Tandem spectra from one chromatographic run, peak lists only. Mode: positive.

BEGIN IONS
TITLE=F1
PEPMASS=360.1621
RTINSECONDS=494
105.0317 39
163.0734 100
164.0761 13
END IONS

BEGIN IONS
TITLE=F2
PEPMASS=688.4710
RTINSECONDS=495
97.1000 29
107.0836 13
125.0941 17
151.1085 11
160.1304 10
171.0983 17
227.1267 99
228.1300 16
345.1953 10
365.1344 25
397.2215 86
398.2211 27
399.2263 11
415.2308 100
416.2300 13
483.3654 62
484.3661 25
651.4661 10
653.4590 78
654.4597 67
671.4651 12
686.4943 11
END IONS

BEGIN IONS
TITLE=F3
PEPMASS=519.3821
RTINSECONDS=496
117.0898 20
173.1541 33
177.0891 100
214.1524 19
231.1927 44
233.1718 18
269.7245 25
283.1506 20
298.2233 19
326.1933 20
330.2310 24
356.7900 18
377.1951 18
510.8914 82
511.3903 80
512.4042 28
513.3710 49
513.8702 48
514.3772 23
516.4095 19
517.2547 23
517.3575 25
END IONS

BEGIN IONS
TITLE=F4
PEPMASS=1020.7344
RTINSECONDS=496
115.1060 67
117.0897 73
173.1523 88
174.1615 82
265.1401 79
273.2031 61
290.2129 64
291.2095 61
312.3291 67
335.9385 64
347.2706 61
365.1330 64
463.2345 61
512.2421 64
537.5661 61
703.4684 64
778.3918 61
814.3533 67
992.2325 61
1004.7405 64
1016.7563 88
1017.5180 100
END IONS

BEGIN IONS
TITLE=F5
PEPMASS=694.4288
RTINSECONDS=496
117.0864 53
126.1008 51
184.0694 47
211.0942 45
220.8996 53
221.1450 47
227.0826 49
228.9469 53
233.1779 79
273.1834 55
277.2402 49
327.1887 51
337.1052 72
351.1829 57
353.0723 57
365.1381 85
381.1107 100
383.2622 55
390.2923 47
484.0148 49
534.9280 62
691.5161 45
END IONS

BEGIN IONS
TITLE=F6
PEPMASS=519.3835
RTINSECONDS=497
115.1085 13
173.1529 48
174.1529 15
177.0894 42
178.0942 13
214.1553 15
231.1921 20
233.1712 14
269.7182 23
298.7340 35
347.2808 15
414.8177 18
429.2841 14
485.3410 17
510.8897 91
511.3932 100
511.8964 34
512.4037 18
513.3694 46
513.4487 16
513.8663 44
517.3777 14
END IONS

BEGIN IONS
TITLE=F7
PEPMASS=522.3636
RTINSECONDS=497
115.1114 19
173.1506 55
174.1529 22
175.1296 14
177.0873 19
214.1543 22
231.1909 19
269.7171 14
270.2177 23
272.1903 20
330.2390 16
487.3155 15
510.8868 67
511.3914 100
511.8913 34
512.3937 20
513.3679 65
513.8724 36
514.3709 19
519.4092 19
519.9036 40
520.4012 33
END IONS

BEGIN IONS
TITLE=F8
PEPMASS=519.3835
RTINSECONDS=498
115.1095 20
117.0897 13
173.1518 36
175.1294 9
177.0887 14
185.1318 8
214.1541 13
231.1920 12
233.1737 8
243.1713 15
270.2193 9
289.2355 8
298.7369 8
301.2149 10
327.7575 8
347.2794 7
405.3114 7
510.8883 100
511.3926 59
511.8928 34
513.3653 70
513.8659 28
END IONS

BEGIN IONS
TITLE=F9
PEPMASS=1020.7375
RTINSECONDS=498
115.1099 28
155.0392 21
159.1382 21
173.1505 38
186.0411 27
196.8565 21
231.1926 100
232.1983 26
233.1702 25
234.1808 22
289.2358 68
298.2131 21
345.1621 24
346.2045 32
348.2778 25
357.1770 22
429.2430 21
583.4109 21
705.4685 22
1004.7255 43
1008.6517 25
1017.4832 25
END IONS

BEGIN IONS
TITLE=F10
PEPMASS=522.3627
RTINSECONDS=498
115.1113 35
117.0897 12
173.1521 46
214.1534 12
231.1919 28
232.1854 11
233.1720 15
269.7142 17
298.7376 16
347.2744 21
356.7854 13
510.8904 100
511.3900 62
511.8910 30
512.3951 14
512.9072 11
513.3676 48
513.8723 39
514.3708 17
519.4023 35
519.9044 39
520.4045 23
END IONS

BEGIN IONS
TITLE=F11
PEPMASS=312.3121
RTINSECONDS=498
105.0337 26
141.9784 13
145.1011 14
149.0581 100
150.0668 15
153.0257 15
194.1600 15
212.1470 17
236.8291 13
237.2209 13
266.1414 13
292.1909 13
310.1257 14
END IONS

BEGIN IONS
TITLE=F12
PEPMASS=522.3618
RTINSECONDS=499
115.1083 21
117.0869 23
173.1521 40
214.1520 19
231.1938 16
233.1694 11
243.1739 29
270.2162 10
272.1957 15
289.2335 10
327.7523 11
330.2397 14
510.8908 39
511.3903 71
511.8936 35
512.3932 12
513.3706 100
513.8680 49
514.3728 33
519.4034 59
519.9060 72
520.4005 27
END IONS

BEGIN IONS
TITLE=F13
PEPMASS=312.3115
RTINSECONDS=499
105.0328 42
122.9660 28
139.9908 20
149.0287 28
149.0595 100
158.9878 19
177.0914 20
195.1393 24
207.0325 22
207.1298 18
209.1203 19
212.1674 26
224.9785 19
263.0756 19
293.0331 15
296.2286 19
END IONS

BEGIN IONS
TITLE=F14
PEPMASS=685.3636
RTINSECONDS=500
105.0335 57
105.0728 39
106.0349 39
115.1082 40
117.0846 49
141.1137 46
175.1355 36
177.0922 75
178.0883 39
190.1200 37
205.1544 40
226.0413 42
297.2697 40
338.1067 37
366.1372 45
367.1398 100
401.4951 43
525.2562 37
563.3624 39
591.0522 39
603.4402 40
604.4330 67
END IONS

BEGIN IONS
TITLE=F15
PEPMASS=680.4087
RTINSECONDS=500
177.0875 13
337.1028 57
338.1064 10
341.2669 7
365.1342 100
366.1373 22
367.1435 4
377.1949 5
END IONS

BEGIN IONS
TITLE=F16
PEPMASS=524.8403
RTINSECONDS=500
106.0369 12
173.1510 32
185.1319 20
214.1542 16
215.1344 12
215.1617 14
231.1867 12
243.1735 39
272.1957 20
272.6981 23
301.7159 18
359.2590 19
513.3660 22
513.8708 27
514.3721 59
514.8630 17
521.8815 100
522.2148 77
522.3810 90
522.5945 13
522.8817 67
523.2172 20
END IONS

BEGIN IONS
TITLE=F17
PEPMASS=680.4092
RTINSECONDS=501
105.0312 5
177.0883 22
337.1017 44
338.1036 8
341.2657 10
365.1332 100
366.1373 19
367.1354 5
377.1908 9
END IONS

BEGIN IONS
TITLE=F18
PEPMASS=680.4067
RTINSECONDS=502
177.0891 17
337.1024 54
338.1051 10
341.2663 9
365.1335 100
366.1372 24
367.1418 6
377.1953 8
541.3704 4
663.4052 4
END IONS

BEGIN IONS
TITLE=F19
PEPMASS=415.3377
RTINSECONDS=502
97.0595 52
107.0462 57
107.9659 59
119.0816 75
120.0904 100
123.1159 48
128.0574 50
129.0718 52
133.0824 52
133.1007 52
135.1164 59
141.0891 48
161.1333 55
200.1562 52
203.1772 57
215.1198 52
273.0332 50
317.2747 50
396.3170 52
397.3592 50
401.2073 77
413.2520 52
END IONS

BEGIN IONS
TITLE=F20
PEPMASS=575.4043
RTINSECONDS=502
105.0748 63
141.1104 74
192.1705 53
228.1385 61
231.0516 58
247.2491 50
261.1105 68
262.1058 84
269.2461 61
275.2675 53
293.1296 63
295.2165 55
337.1034 100
338.1136 74
365.1246 53
367.3140 61
371.2339 55
385.2576 53
395.2254 55
415.2390 58
467.2699 55
573.4579 100
END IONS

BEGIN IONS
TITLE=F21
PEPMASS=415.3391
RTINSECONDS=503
143.0845 33
147.0768 33
177.0864 100
183.1185 33
185.1283 67
195.1392 29
200.0269 36
217.1863 29
227.1186 43
233.0747 31
235.2439 31
273.0263 61
273.1637 38
335.2466 32
349.1070 28
379.3358 29
396.2854 31
396.3645 38
401.2181 47
412.3433 31
413.1805 36
413.2744 51
END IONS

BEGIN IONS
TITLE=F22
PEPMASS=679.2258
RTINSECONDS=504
337.1025 52
338.1052 11
365.1333 100
366.1368 28
367.1369 5
END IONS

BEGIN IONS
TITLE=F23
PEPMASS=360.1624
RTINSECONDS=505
105.0319 31
163.0734 100
164.0768 18
END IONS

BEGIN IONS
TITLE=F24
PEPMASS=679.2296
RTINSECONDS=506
337.1021 49
338.1043 15
365.1336 100
366.1360 25
END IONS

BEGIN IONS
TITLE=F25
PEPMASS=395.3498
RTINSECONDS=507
106.0328 35
109.0989 52
111.1147 33
133.0864 83
145.0983 100
151.0914 30
159.1149 41
161.1289 81
177.0881 67
195.1203 76
213.1585 51
215.1810 48
241.1999 46
247.2335 42
255.2106 60
257.1532 34
261.2617 46
269.2185 47
275.2673 42
377.3211 40
393.2216 41
393.2849 39
END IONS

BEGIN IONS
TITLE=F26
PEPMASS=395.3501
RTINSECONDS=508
105.0685 41
109.0986 26
133.0993 66
145.0988 100
147.1144 43
149.1295 18
157.1000 19
159.1142 57
161.1303 24
163.1465 18
173.1303 30
185.1325 23
195.1206 19
199.1446 23
201.1629 32
213.1629 24
227.1774 24
241.1918 46
255.2089 34
275.2687 47
276.2743 21
393.2932 43
END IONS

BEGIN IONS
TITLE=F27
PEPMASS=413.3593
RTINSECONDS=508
123.1159 8
129.0703 8
133.1001 20
145.0977 12
159.1153 19
173.1301 17
177.0873 13
177.1265 18
177.1628 9
185.1310 10
199.1459 19
213.1657 17
219.1685 10
220.0495 8
221.2307 8
255.2067 16
313.2891 9
353.3168 8
394.1707 8
395.3645 100
396.3667 42
411.3592 13
END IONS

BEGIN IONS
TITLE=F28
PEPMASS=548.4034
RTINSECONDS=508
117.0902 14
159.0579 10
173.1519 41
174.1543 17
213.1530 10
231.1911 14
243.1685 9
269.7140 16
272.1976 11
292.2316 9
328.2619 13
337.0978 12
347.2854 14
416.3051 9
483.3650 9
531.8852 15
539.9089 100
540.4112 88
540.9154 41
541.4109 13
542.3882 29
542.8897 26
END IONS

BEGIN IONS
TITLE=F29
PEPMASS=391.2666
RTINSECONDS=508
93.0307 5
119.0881 7
121.0274 26
131.0831 7
140.9828 6
147.1150 9
148.9558 7
149.0213 100
150.0243 9
167.0311 25
168.0348 13
177.0860 6
199.1400 6
215.0323 6
241.1751 5
251.0459 28
259.1977 6
262.1637 6
289.2822 7
330.1190 6
377.3279 12
389.2953 6
END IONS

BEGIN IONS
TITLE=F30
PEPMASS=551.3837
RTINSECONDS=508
115.1098 25
117.0903 19
173.1507 57
231.1940 39
233.1745 14
269.7161 23
270.2197 19
277.2148 14
307.2462 13
330.2274 16
405.3175 19
539.9079 84
540.0027 15
540.4115 100
540.9142 43
541.4164 16
542.3886 50
542.8880 41
543.3875 28
548.4208 45
548.9243 99
549.4272 46
END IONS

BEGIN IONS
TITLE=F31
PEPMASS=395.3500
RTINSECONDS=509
105.0665 54
109.0990 48
111.1143 38
130.0780 39
131.0844 43
133.0981 68
143.0824 72
145.0993 100
147.1151 38
151.1448 97
159.1162 70
161.1286 72
173.1323 72
177.0895 42
199.1470 38
227.1767 41
233.2230 38
247.2408 47
255.2071 65
275.2698 41
285.2588 35
289.2825 42
END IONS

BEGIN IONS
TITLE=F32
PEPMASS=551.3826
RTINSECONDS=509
115.1098 23
173.1516 45
174.1535 20
175.1306 13
214.1511 28
231.1938 38
233.1730 14
270.2180 12
272.6992 13
295.2217 21
301.2125 17
330.2349 14
539.9117 100
540.4109 56
540.9163 24
541.4129 23
542.3883 56
542.8915 31
543.3903 24
548.4239 89
548.9250 87
549.4276 39
END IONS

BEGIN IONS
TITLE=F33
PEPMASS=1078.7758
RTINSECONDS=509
173.1515 100
174.1300 47
177.0887 50
191.0697 50
191.1384 50
217.1746 50
231.1936 50
233.1718 50
270.0706 62
289.2339 57
309.2833 72
347.2774 42
360.1854 47
366.1337 47
405.3164 52
443.7725 65
518.9596 60
521.5944 57
606.7526 52
655.5067 52
1016.4521 50
1060.7561 52
END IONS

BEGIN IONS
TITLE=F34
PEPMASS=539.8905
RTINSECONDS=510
115.1100 50
117.0899 19
159.1357 13
173.1513 100
175.1321 24
214.1503 40
231.1942 56
232.2005 16
233.1714 28
241.1988 17
243.1716 35
251.1823 28
269.7169 20
270.2197 17
272.1965 13
289.2316 24
298.7416 25
299.2405 14
348.2744 13
356.7797 16
405.3165 19
414.8229 18
END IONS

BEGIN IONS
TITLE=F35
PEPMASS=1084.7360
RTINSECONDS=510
213.9550 14
297.0812 17
308.8080 14
387.2817 17
497.0884 13
539.3563 14
625.9427 15
627.4359 13
685.4719 16
737.3679 14
737.5245 14
1063.8049 17
1079.8175 32
1080.8262 100
1081.6254 19
1081.7494 10
1081.8280 35
1081.9904 13
1082.2698 10
1082.8324 18
END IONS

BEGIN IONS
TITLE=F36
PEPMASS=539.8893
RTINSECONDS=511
115.1093 25
117.0899 30
173.1510 100
175.1310 11
176.1376 12
214.1521 11
231.1909 26
232.1966 11
233.1704 22
243.1725 31
249.2077 16
251.1826 12
269.7200 21
270.2216 18
298.7377 40
301.2169 13
327.7588 16
347.2722 13
356.7768 12
385.8004 12
405.3149 23
537.5719 11
END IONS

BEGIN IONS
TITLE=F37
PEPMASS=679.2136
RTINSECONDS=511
337.1011 51
338.1046 8
365.1335 100
366.1363 19
END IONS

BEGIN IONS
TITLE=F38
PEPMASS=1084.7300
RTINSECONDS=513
115.1102 40
135.0737 53
156.9488 49
227.1217 49
271.8379 51
337.1098 47
338.9627 44
348.2755 49
351.0638 47
416.2606 47
473.1331 44
721.3177 56
872.9173 63
935.8118 47
959.5525 49
1051.9038 44
1053.8198 49
1079.8203 86
1080.8383 100
1081.8104 79
1082.5988 51
1082.7917 42
END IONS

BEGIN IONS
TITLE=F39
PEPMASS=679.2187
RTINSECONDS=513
337.1023 48
338.1057 10
365.1338 100
366.1362 18
END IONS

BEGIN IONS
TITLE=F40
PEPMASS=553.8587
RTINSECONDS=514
100.0476 11
173.1512 20
174.1537 10
214.1489 19
215.1460 10
231.1996 9
233.1788 9
243.1708 9
264.2765 9
272.1916 9
289.0998 11
295.2364 9
301.2243 11
302.2125 9
392.2942 9
426.3195 9
540.4742 10
542.3883 25
542.8867 18
550.9031 87
551.4031 100
551.9037 52
END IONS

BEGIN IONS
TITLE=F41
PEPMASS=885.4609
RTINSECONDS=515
107.9680 56
115.0741 46
129.0583 42
177.0896 100
255.1497 48
263.1497 42
291.2096 66
316.1991 54
321.1109 44
323.2950 46
387.0313 56
423.2012 60
431.2679 42
463.2517 58
545.2305 60
575.4285 52
578.2935 52
599.2767 60
601.2996 44
765.4719 52
881.7522 82
882.5320 46
END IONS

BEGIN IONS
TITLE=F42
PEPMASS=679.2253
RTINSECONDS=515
337.1019 44
338.1054 10
365.1330 100
366.1360 17
END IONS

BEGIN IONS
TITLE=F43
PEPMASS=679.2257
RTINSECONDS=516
337.1020 55
338.1041 12
365.1334 100
366.1343 27
367.1363 4
END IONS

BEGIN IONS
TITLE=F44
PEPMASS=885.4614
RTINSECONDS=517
105.0328 45
115.0719 46
123.0452 39
129.0522 39
175.1336 45
177.0889 100
178.0947 39
233.0777 50
236.9209 41
322.9053 48
337.0946 43
341.2589 59
421.2360 50
542.3785 54
548.3973 48
563.3610 57
599.2744 50
745.3472 84
775.5376 41
881.5372 43
882.5333 75
883.6859 50
END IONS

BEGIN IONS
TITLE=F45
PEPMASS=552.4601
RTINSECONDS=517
105.0279 7
133.0826 10
141.1150 8
161.0853 7
185.1228 7
197.2276 7
221.1357 7
235.0852 7
251.1218 7
283.1770 18
307.2377 7
369.2827 9
395.8777 7
491.4377 12
526.9842 7
535.4534 100
536.4603 31
537.4615 11
539.4977 7
550.3930 7
550.4929 8
550.8910 7
END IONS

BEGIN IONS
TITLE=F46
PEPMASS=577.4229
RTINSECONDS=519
115.1097 16
117.0888 17
173.1510 31
175.1282 35
227.1964 12
231.1919 25
243.1730 16
261.1070 15
298.7402 13
337.1031 31
356.7862 23
365.1316 13
417.2832 12
568.9339 100
569.4297 95
569.9355 12
570.4420 19
571.4137 15
571.9194 17
572.4078 17
575.4186 16
575.5085 15
END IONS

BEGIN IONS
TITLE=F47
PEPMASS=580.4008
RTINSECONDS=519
115.1106 19
117.0905 15
173.1510 22
174.1510 18
203.1743 12
231.1969 16
270.2176 17
289.2325 11
293.2057 15
311.2240 13
349.2555 11
512.3748 11
567.4723 12
568.9339 50
569.4349 84
569.9336 26
571.4138 44
571.9092 23
572.9150 16
577.4467 91
577.9469 100
578.4495 64
END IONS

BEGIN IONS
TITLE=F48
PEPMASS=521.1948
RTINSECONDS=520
105.0297 100
106.0348 100
116.0829 43
123.0408 57
145.0652 85
164.1453 54
228.2075 50
246.1218 54
276.1951 61
361.2426 43
365.1423 46
372.0463 48
396.2654 46
412.8237 50
463.8080 48
486.3927 78
507.4207 50
508.4199 43
518.3818 30
519.3173 46
END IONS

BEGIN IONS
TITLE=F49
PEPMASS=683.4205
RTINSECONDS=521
123.0761 9
193.1363 8
195.1530 9
223.1377 8
231.1905 14
233.1728 9
255.1485 7
259.1848 9
295.2574 10
325.2675 8
327.0807 8
337.1030 53
337.1712 9
338.1039 50
341.2540 8
365.1323 100
366.1376 96
367.1411 30
368.1413 10
421.8279 8
603.5587 8
666.6508 12
END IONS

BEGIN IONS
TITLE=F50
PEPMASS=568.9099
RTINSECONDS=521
115.1106 47
117.0905 37
159.1356 20
173.1512 85
175.1320 34
214.1513 42
231.1907 100
232.1994 26
241.1964 55
243.1794 28
252.1836 26
269.7197 29
270.2234 34
272.1968 27
289.2398 44
298.7371 43
301.2120 23
327.7605 32
347.2812 24
365.1418 34
543.3926 23
555.4220 27
END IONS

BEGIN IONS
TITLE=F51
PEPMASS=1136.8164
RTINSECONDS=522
173.1515 50
327.8255 89
396.2259 68
438.3777 100
540.4046 68
582.9018 68
616.3446 79
721.3190 79
751.3293 79
824.6661 79
1073.9934 86
1119.8280 46
1121.8333 68
END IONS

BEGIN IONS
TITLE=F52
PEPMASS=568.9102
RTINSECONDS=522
115.1097 26
117.0887 24
118.0939 11
173.1509 100
174.1557 21
175.1316 13
214.1535 15
226.9454 12
231.1941 27
233.1728 24
241.1980 18
243.1750 18
269.7190 32
270.2167 19
289.2349 12
291.2124 15
298.7347 15
301.2196 15
330.2376 19
347.2755 17
388.2737 17
405.3187 15
END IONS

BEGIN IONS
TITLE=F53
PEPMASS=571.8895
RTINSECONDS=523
115.1105 42
173.1525 100
174.1527 20
175.1328 17
214.1519 38
231.1917 42
233.1742 22
241.1958 19
243.1729 52
269.7155 25
272.1947 36
289.2314 27
298.7372 31
301.2206 24
313.2324 23
330.2355 17
337.1013 20
365.1361 28
555.4209 17
568.9336 62
569.4333 66
569.9313 49
END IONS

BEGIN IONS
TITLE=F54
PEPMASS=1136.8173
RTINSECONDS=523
115.1124 81
116.9155 73
173.1516 100
231.0878 73
243.0963 77
244.8477 73
335.8729 88
365.1322 62
519.2585 77
792.6565 73
921.5915 81
1058.2191 73
1119.8191 77
1134.8501 50
END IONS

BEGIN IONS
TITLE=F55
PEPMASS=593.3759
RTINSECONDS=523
117.0875 45
173.1512 80
192.1264 45
214.1527 45
231.1891 63
239.1601 45
245.2212 51
249.1566 55
279.0739 43
283.1439 45
295.2198 47
298.7454 57
309.2867 49
313.2386 67
332.3116 43
365.1322 63
433.3139 45
590.3853 100
590.8846 74
591.0471 49
591.3895 71
591.4597 55
END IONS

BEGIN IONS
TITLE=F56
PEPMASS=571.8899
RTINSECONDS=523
115.1095 64
117.0893 43
173.1517 100
174.1575 19
214.1514 20
231.1949 48
233.1733 26
243.1751 42
261.1124 26
269.7148 29
272.1964 23
298.7348 19
299.2375 25
301.7214 22
327.7565 21
347.2812 25
356.7815 22
365.1347 28
552.4984 23
568.9320 65
569.4366 48
569.9369 60
END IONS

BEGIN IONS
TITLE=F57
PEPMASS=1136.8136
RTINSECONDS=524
117.0918 83
200.9981 69
231.1966 100
234.2051 86
289.2295 59
353.8069 72
405.3404 65
456.1117 65
674.6925 79
778.3474 65
787.2307 65
883.4630 65
1025.3071 65
1119.8280 48
END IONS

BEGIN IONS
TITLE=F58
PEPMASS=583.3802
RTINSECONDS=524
115.1094 5
173.1514 13
214.1534 7
231.1949 5
243.1748 10
272.1965 7
301.2154 5
301.7157 5
337.1044 4
571.4077 10
571.9149 13
572.4109 8
572.9072 4
579.9242 62
580.4244 100
580.9261 57
581.4302 27
END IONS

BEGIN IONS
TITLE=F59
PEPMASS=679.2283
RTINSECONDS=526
337.1030 56
338.1051 12
365.1327 100
366.1367 22
367.1407 5
END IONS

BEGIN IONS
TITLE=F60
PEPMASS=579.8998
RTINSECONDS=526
115.1091 15
117.0890 9
173.1508 31
174.1556 6
231.1927 13
233.1704 9
243.1711 13
249.2153 7
269.7193 8
298.7404 12
327.7549 9
330.7380 8
337.1112 7
568.9340 41
569.4317 42
569.9306 33
570.4252 6
571.4057 28
571.9105 24
572.4151 12
577.4445 100
577.9477 90
END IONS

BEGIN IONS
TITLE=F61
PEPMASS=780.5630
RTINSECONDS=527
118.0917 9
121.0991 10
173.1509 24
177.0887 10
177.1125 9
231.1916 13
233.1762 12
255.2320 19
283.2651 15
294.8272 10
337.1015 30
338.1084 21
365.1327 100
366.1382 23
369.2599 10
397.2834 10
501.9050 10
677.5204 10
690.8907 10
736.5886 10
778.6403 10
778.9134 11
END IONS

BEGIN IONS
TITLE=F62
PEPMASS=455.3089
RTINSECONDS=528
129.9882 5
141.0206 5
141.1108 15
154.1172 5
175.0142 100
176.0174 15
177.0887 5
193.0227 8
193.1972 5
244.1701 5
300.2594 6
301.2110 5
306.0089 5
315.1676 8
316.1708 10
321.1050 9
409.1038 6
413.1773 14
417.2752 6
419.2269 5
437.3578 5
453.3501 5
END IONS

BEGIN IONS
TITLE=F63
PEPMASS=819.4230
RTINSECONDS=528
117.0919 7
145.0173 6
158.1216 6
176.0188 7
177.0887 6
193.0341 6
210.1133 6
301.2213 6
305.1400 6
311.2164 6
337.1034 6
365.1320 100
366.1371 33
448.3494 6
465.9643 6
472.8736 7
473.8901 6
477.7108 7
478.3889 6
709.6305 7
729.5121 7
817.3964 13
END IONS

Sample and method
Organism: Homo sapiens
Mass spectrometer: maXis
Material: skin swab
Dataset: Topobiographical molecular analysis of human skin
